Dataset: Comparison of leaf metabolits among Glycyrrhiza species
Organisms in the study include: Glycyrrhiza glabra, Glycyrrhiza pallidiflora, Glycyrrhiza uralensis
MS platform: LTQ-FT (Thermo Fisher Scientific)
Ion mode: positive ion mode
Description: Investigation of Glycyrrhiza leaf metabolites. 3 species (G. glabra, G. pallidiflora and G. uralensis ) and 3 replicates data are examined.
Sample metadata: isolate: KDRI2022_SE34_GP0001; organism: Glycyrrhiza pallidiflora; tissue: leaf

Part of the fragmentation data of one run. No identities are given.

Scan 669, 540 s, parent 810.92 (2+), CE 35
strong (>30%): 736.34 737.01 679.82 680.47
medium (5-30%): 1164.50 788.13 666.11 722.62 1165.55 1065.52 793.64 1221.53 1222.57 727.73 994.41 1066.53
weak (<5%): 792.83 802.04 728.51 538.26 789.07 456.20 995.39 1166.70 308.24 801.43 555.29 439.22 671.57 1223.56 780.51 626.30 1136.46 1358.59 667.00 421.32

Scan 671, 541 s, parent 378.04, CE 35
strong (>30%): 310.00

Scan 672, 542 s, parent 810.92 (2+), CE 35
strong (>30%): 736.36 737.01 679.81 680.47
medium (5-30%): 1164.52 787.91 788.53 1165.57 665.84 722.39 1065.48 793.79 1221.52 723.09 666.47 1222.57 727.99 994.44 792.97 1066.46 801.67
weak (<5%): 308.28 995.60 538.47 1166.67 456.20 421.24 727.26 439.25 555.33 626.35 780.45 609.24 671.07 682.76 1358.54

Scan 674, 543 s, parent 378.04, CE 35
strong (>30%): 309.98

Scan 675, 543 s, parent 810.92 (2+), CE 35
strong (>30%): 736.37 680.05 737.01 788.13
medium (5-30%): 1164.53 666.08 1165.56 722.99 793.18 1065.50 1221.57 722.34 994.47 727.70 681.06 1222.58 1066.46 801.67 793.96
weak (<5%): 788.99 538.26 308.13 995.51 728.45 456.24 1166.63 421.20 439.27 671.20 1358.67 780.50 555.20 1223.60 1359.60 626.34 671.86

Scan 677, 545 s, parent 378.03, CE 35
strong (>30%): 309.97

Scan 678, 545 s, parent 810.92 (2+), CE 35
strong (>30%): 736.59 680.06
medium (5-30%): 788.09 1164.51 1165.58 665.86 722.39 793.63 1065.48 1221.58 723.06 666.49 737.53
weak (<5%): 727.70 1222.61 994.44 681.08 1066.47 801.74 308.23 792.85 789.02 456.23 995.47 538.26 439.24 1358.61 1166.57 671.29 780.22 764.24 1136.60 728.46 626.31 555.32

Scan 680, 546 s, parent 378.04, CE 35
strong (>30%): 309.98

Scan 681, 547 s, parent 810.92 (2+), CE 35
strong (>30%): 736.59 680.12
medium (5-30%): 1164.51 666.07 722.62 787.92 1165.55 788.59 737.45 793.59 1065.47 1221.58
weak (<5%): 727.74 1222.60 994.48 801.71 792.80 1166.58 308.17 1066.45 456.21 538.23 666.98 555.34 995.46 681.41 671.17 439.21 421.25 626.37 1136.64

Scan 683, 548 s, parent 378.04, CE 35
strong (>30%): 309.97

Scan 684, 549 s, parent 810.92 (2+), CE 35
strong (>30%): 736.59 680.04
medium (5-30%): 1164.54 722.60 787.92 1165.57 788.65 665.85 666.60 793.59 1065.50 737.47 1221.50 727.65 680.97
weak (<5%): 1066.45 1222.49 994.42 308.24 802.03 538.41 456.26 1166.59 792.82 801.36 995.45 780.36 439.18 682.40 1358.55 728.53 713.84 1223.66 723.47 421.32 671.12

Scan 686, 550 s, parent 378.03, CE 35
strong (>30%): 309.97

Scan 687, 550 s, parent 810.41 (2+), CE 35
strong (>30%): 736.58 680.04
medium (5-30%): 788.07 1164.53 666.09 1165.57 1221.55 1065.45 722.38 793.13 723.01 737.43
weak (<5%): 681.06 1066.51 1222.53 801.64 727.69 994.46 788.93 794.02 308.19 456.24 439.01 538.24 728.55 1166.58 421.34 780.48 1358.70 609.35 555.30 667.02 995.40 671.30

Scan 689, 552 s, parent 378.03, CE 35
strong (>30%): 309.96

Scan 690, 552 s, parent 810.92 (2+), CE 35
strong (>30%): 736.38 737.01 679.85 680.48
medium (5-30%): 788.09 1164.54 666.08 722.65 1165.57 1065.49 1221.58 793.12 727.64 793.97 994.46 1066.47 1222.60 801.69 788.98
weak (<5%): 308.28 456.21 671.50 995.52 1166.62 723.48 666.95 439.34 538.36 728.43 421.32 1136.49 1358.54 555.33 780.53 682.36 626.31

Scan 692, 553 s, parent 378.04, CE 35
strong (>30%): 309.98

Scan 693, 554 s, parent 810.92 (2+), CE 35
strong (>30%): 736.58 680.06
medium (5-30%): 788.11 1164.52 722.72 666.11 1165.59 1065.52 737.45 793.57 727.75 1221.56
weak (<5%): 1222.54 680.99 801.68 994.45 792.88 1066.57 788.99 308.26 456.26 1166.59 995.50 728.46 538.40 555.37 439.24 671.68 626.38 609.31 1358.67 1223.54

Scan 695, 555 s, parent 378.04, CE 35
strong (>30%): 309.94

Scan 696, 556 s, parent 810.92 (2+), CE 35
strong (>30%): 736.61 679.84
medium (5-30%): 680.52 1164.53 722.67 787.92 788.52 1165.58 793.24 737.46 665.86 1221.57 1065.49 666.55
weak (<5%): 727.73 1222.60 994.43 801.66 1066.54 794.09 308.19 456.27 439.05 1166.65 995.51 421.24 780.22 538.38 681.67 671.17 555.31 626.32 609.39 657.58 714.17 1358.63

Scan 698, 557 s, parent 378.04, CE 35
strong (>30%): 309.98

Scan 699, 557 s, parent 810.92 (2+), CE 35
strong (>30%): 736.36 680.07 737.01
medium (5-30%): 1164.52 788.18 722.63 1165.57 665.90 793.22 1065.54 666.52 1221.58 727.65 994.51 1222.53 680.98 1066.52 801.70
weak (<5%): 308.19 794.04 456.24 439.25 538.25 995.49 1166.59 421.28 671.14 1223.55 728.62 555.35 290.21 657.34 626.29 1358.73 780.06 1137.65

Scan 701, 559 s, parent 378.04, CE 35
strong (>30%): 309.96

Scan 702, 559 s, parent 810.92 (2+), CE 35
strong (>30%): 736.60 679.86
medium (5-30%): 680.50 1164.50 722.57 1165.52 787.90 788.50 665.87 1065.47 793.56 737.47 1221.58 666.52
weak (<5%): 727.68 1066.52 994.48 1222.59 801.65 308.15 538.28 792.79 456.22 439.28 1166.51 995.50 555.31 421.26 780.34 626.36 691.10 1136.61 609.34

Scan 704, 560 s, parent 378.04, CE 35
strong (>30%): 309.95

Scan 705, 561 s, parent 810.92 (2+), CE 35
strong (>30%): 736.57 679.86
medium (5-30%): 680.49 788.10 1164.55 666.13 722.71 1165.53 1221.58 1065.51 793.56 737.48 727.74
weak (<5%): 1222.66 994.51 1066.62 792.84 801.70 439.14 308.17 1166.63 995.46 456.35 538.26 671.14 789.04 780.46 421.22 666.96 609.26 682.72 1358.54 681.68 728.58 555.34

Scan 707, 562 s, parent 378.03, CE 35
strong (>30%): 309.97

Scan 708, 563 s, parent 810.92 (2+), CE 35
strong (>30%): 736.57 679.88
medium (5-30%): 680.48 788.11 1164.52 666.09 1165.53 722.37 1221.58 723.00 793.19 1065.47 737.46
weak (<5%): 727.68 994.44 1222.60 1066.48 308.25 794.09 788.95 801.38 1166.65 538.38 456.23 995.56 802.02 780.35 439.22 626.35 1223.54 1358.64 681.50 421.30 555.31 795.47 671.17

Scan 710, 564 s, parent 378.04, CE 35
strong (>30%): 309.96

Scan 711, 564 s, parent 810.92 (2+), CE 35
strong (>30%): 736.60 680.03
medium (5-30%): 666.09 1164.50 1165.58 1221.60 787.87 788.52 737.44 723.03 1065.51 793.20 722.37
weak (<5%): 1222.59 680.90 801.73 994.50 1066.49 728.11 793.93 727.40 308.17 456.23 1166.53 995.61 538.37 439.27 626.48 421.31 1136.51 609.31 671.17 555.24 682.66 1359.72

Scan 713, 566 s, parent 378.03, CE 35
strong (>30%): 309.96
